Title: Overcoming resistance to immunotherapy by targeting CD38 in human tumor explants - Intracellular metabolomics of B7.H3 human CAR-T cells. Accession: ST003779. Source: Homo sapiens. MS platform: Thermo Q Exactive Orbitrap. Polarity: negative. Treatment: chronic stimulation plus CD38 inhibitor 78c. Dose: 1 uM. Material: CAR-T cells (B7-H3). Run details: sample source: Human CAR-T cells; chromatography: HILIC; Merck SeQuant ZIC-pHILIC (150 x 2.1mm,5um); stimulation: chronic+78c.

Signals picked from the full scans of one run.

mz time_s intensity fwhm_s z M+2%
409.098 592 9.5e5 19 1 -
488.161 592 8.3e5 10 1 -
321.094 592 5.5e5 9 - -
244.059 592 5.2e5 14 - -
184.001 592 3.6e5 10 - -
249.061 592 3.2e5 13 - -
187.025 592 3.1e5 50 - -
211.072 592 2.9e5 14 - -
343.077 592 2.8e5 9 - -
292.067 592 2.7e5 14 - -
250.019 592 2.7e5 10 - -
230.078 592 2.5e5 14 - -
163.051 592 2.1e5 12 - -
144.030 592 1.9e5 34 - -
139.003 592 1.7e5 26 - -
275.040 593 1.3e6 31 1 -
134.049 593 1.1e6 9 - -
182.058 593 9.0e5 13 - -
130.051 593 7.2e5 12 - -
107.066 593 7.1e5 10 - -
337.062 593 6.8e5 9 - -
290.051 593 4.0e5 10 - -
151.051 593 3.5e5 23 - -
246.061 593 2.9e5 9 - -
359.043 593 2.7e5 9 - -
353.036 593 2.7e5 10 - -
147.043 593 2.6e5 9 - -
154.027 593 2.5e5 10 - -
360.055 593 2.5e5 14 - -
103.059 593 2.4e5 7 - -
257.041 593 2.2e5 12 - -
320.011 593 2.2e5 10 - -
123.056 593 2.2e5 17 - -
360.970 593 1.7e5 31 - -
262.056 593 1.7e5 28 - -
231.014 594 2.9e5 21 - -
159.041 595 4.5e5 28 - -
181.061 595 4.0e5 14 - -
216.051 595 2.9e5 19 - -
131.082 595 1.6e5 9 - -
